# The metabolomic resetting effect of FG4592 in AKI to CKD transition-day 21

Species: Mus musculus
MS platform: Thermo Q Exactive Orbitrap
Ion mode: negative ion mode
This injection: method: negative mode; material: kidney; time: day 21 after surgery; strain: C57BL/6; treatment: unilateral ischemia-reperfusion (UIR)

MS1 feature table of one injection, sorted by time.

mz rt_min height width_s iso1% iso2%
134.046 4.57 3.4e5 4 - -
134.893 4.58 5.7e5 5 - -
122.023 4.59 4.5e5 17 - -
125.034 4.59 1.9e5 5 - -
144.065 4.59 1.8e5 10 - -
237.091 4.59 8.4e4 12 12 -
130.050 4.62 1.9e5 3 - -
117.018 4.64 2.1e5 5 - -
125.034 4.64 1.9e5 3 - -
156.065 4.65 2.4e5 37 - -
158.081 4.66 3.3e5 13 - -
134.893 4.67 5.8e5 5 - -
130.982 4.67 2.6e5 3 - -
130.050 4.67 2.0e5 3 - -
129.018 4.67 1.6e5 78 8 -
151.025 4.68 2.9e5 2 - -
116.070 4.68 3.6e5 2 - -
96.968 4.68 9.0e4 39 - -
115.039 4.69 1.0e5 3 - -
134.893 4.71 6.2e5 4 - -
116.070 4.72 4.2e5 5 - -
125.034 4.73 2.6e5 8 - -
130.050 4.73 2.0e5 6 - -
143.914 4.73 2.0e5 63 - -
119.035 4.74 1.6e5 5 - -
122.023 4.75 4.2e5 3 - -
144.914 4.75 3.4e4 41 - -
158.081 4.76 3.6e5 3 - -
144.065 4.76 1.6e5 4 - -
218.996 4.77 6.2e4 14 - -
112.984 4.78 4.0e5 3 - -
113.023 4.78 1.0e5 7 - -
117.018 4.79 2.6e5 13 - -
134.893 4.80 5.8e5 2 - -
151.025 4.81 2.9e5 11 - -
130.050 4.81 2.0e5 7 - -
226.965 4.81 4.5e4 85 - -
116.070 4.83 4.1e5 4 - -
112.984 4.83 4.0e5 3 - -
273.073 4.83 2.8e5 5 12 -
263.044 4.84 4.2e5 4 10 31
227.067 4.84 3.7e5 5 8 -
290.063 4.84 1.3e5 4 10 -
311.029 4.84 1.0e5 5 15 26
369.099 4.85 3.6e5 4 16 -
104.034 4.86 1.8e5 25 - -
137.023 4.87 2.4e5 28 - -
117.018 4.89 2.1e5 3 - -
134.893 4.91 6.1e5 3 - -
255.880 4.91 3.7e4 32 - -
134.046 4.92 3.7e5 2 - -
177.902 4.92 4.7e4 41 - -
112.984 4.93 4.0e5 5 - -
143.914 4.93 2.3e5 12 - -
732.289 4.93 5.0e4 4 35 -
117.018 4.94 2.2e5 7 5 6
137.034 4.94 1.0e5 42 - -
134.893 4.95 6.5e5 11 - -
116.070 4.95 4.3e5 7 - -
130.982 4.95 2.4e5 9 - -
129.054 4.95 2.2e5 36 - -
130.050 4.95 2.0e5 5 - -
273.891 4.95 9.5e4 88 - -
251.078 4.95 1.2e5 10 - -
248.973 4.95 3.6e4 10 - -
158.081 4.96 5.3e5 10 - -
504.089 4.97 7.4e4 6 16 -
144.065 4.98 1.8e5 7 - -
325.108 4.98 7.2e4 4 18 -
134.046 4.99 4.4e5 4 - -
146.960 5.00 1.2e5 47 - -
175.958 5.00 3.8e4 105 - -
190.054 5.01 1.6e5 7 - -
179.034 5.01 4.7e4 12 - -
130.982 5.02 2.2e5 4 - -
206.045 5.02 7.0e4 8 - -
269.067 5.02 4.9e4 9 - -
188.092 5.04 1.8e5 15 - -
469.545 5.05 4.3e4 2 - -
119.033 5.05 8.4e4 22 - -
112.984 5.06 3.7e5 1 - -
346.056 5.07 4.2e4 6 - -
122.023 5.07 4.4e5 26 - -
142.050 5.07 2.4e5 4 - -
130.050 5.07 2.0e5 3 - -
258.008 5.07 3.4e4 7 - -
137.023 5.08 2.5e5 9 - -
213.879 5.08 4.2e4 29 - -
303.050 5.11 1.7e5 3 - -
224.912 5.11 1.7e5 10 - -
330.070 5.11 1.6e5 3 - -
381.054 5.11 9.4e4 3 21 -
268.071 5.11 8.3e4 3 - -
335.061 5.11 7.8e4 3 - -
535.155 5.11 7.3e4 3 - -
351.035 5.11 6.8e4 4 - -
305.047 5.11 4.9e4 3 - -
430.975 5.12 7.9e4 3 - -
428.978 5.12 7.2e4 3 - -
157.069 5.12 5.0e4 10 - -
397.032 5.12 4.2e4 4 - -
135.970 5.12 3.4e4 29 - -
222.915 5.13 4.5e5 11 - -
145.049 5.13 1.7e5 3 - -
297.119 5.13 1.1e5 6 13 -
251.114 5.13 3.4e4 5 - -
316.532 5.14 5.1e4 3 - -
266.090 5.14 7.4e4 7 - -
634.071 5.14 4.5e4 3 - -
156.065 5.15 6.8e5 10 - -
220.918 5.15 4.9e5 11 - -
293.115 5.15 1.1e5 5 17 -
164.890 5.16 6.3e5 3 - -
145.049 5.16 1.7e5 2 - -
129.018 5.16 1.6e5 8 - -
134.046 5.17 4.7e5 4 - -
383.115 5.17 3.1e5 6 19 6
237.091 5.17 2.6e5 3 9 -
130.050 5.17 2.1e5 5 - -
188.001 5.17 1.1e5 10 - -
252.088 5.17 8.6e4 12 - -
334.863 5.17 6.6e4 14 - -
172.957 5.17 3.8e5 16 - -
336.860 5.17 7.3e4 10 - -
117.018 5.19 2.1e5 5 - -
125.034 5.19 2.4e5 11 - -
154.946 5.19 7.8e4 14 - -
481.058 5.19 4.6e4 2 - -
173.956 5.19 4.4e4 16 - -
104.034 5.20 1.8e5 11 - -
150.041 5.20 4.0e4 6 - -
134.046 5.22 4.3e5 1 - -
116.070 5.23 4.4e5 13 - -
137.023 5.23 2.4e5 7 - -
145.049 5.23 1.8e5 35 - -
119.906 5.23 4.1e4 14 - -
365.136 5.23 6.4e5 4 18 3
130.050 5.23 2.0e5 3 - -
420.980 5.23 4.5e4 5 - -
418.983 5.24 5.4e4 7 - -
117.909 5.24 4.8e4 14 - -
222.897 5.27 4.7e5 15 - -
134.046 5.27 4.6e5 6 - -
224.894 5.27 4.6e5 15 5 35
130.050 5.27 2.0e5 4 - -
262.819 5.27 1.6e5 10 - -
164.057 5.27 1.6e5 5 - -
344.077 5.27 5.3e4 5 - -
224.056 5.27 4.6e4 5 - -
409.085 5.27 4.1e4 5 - -
153.040 5.27 3.8e4 5 - -
109.003 5.27 3.8e4 26 - -
92.926 5.27 3.8e4 9 - -
264.817 5.28 5.7e4 11 - -
125.045 5.28 4.2e4 9 - -
360.072 5.29 5.2e5 3 13 -
142.050 5.29 2.2e5 7 - -
237.091 5.29 1.6e5 4 - -
322.801 5.29 1.4e5 8 - -
722.143 5.29 4.1e4 3 64 -
170.081 5.29 3.3e4 9 - -
189.112 5.29 3.3e4 6 - -
324.798 5.30 2.4e5 8 - -
326.795 5.30 2.0e5 8 - -
260.822 5.30 1.5e5 10 - -
122.897 5.30 1.4e5 14 - -
328.793 5.30 8.9e4 7 - -
166.887 5.31 1.1e5 15 - -
251.078 5.32 2.6e5 3 10 -
444.973 5.32 2.6e5 5 13 98
137.034 5.32 1.4e5 130 - -
448.967 5.32 8.5e4 5 - -
585.617 5.33 6.8e4 4 - -
269.078 5.33 4.5e4 4 - -
315.084 5.33 3.8e4 3 - -
367.030 5.33 3.3e4 5 - -
117.018 5.35 2.2e5 4 7 7
335.065 5.35 6.0e4 3 - -
565.614 5.35 5.2e4 4 - -
188.092 5.36 4.7e5 5 9 -
134.046 5.37 4.9e5 9 - -
297.119 5.37 1.1e5 4 - -
742.146 5.37 5.2e4 7 - -
561.108 5.37 4.5e4 6 - -
737.641 5.37 5.5e4 7 78 -
357.089 5.37 4.5e4 4 - -
251.114 5.37 3.8e4 3 - -
149.993 5.38 1.2e5 22 - -
266.090 5.38 1.0e5 4 - -
158.977 5.39 7.8e5 6 - -
147.044 5.39 6.1e5 3 - -
129.054 5.39 3.9e5 12 - -
383.115 5.39 3.7e5 4 19 -
115.919 5.39 2.4e5 3 - -
117.018 5.39 2.3e5 3 - -
164.062 5.39 1.1e5 8 - -
117.054 5.39 9.0e4 188 - -
304.013 5.39 5.2e4 4 - -
288.055 5.39 4.7e4 4 - -
190.054 5.39 4.0e4 7 - -
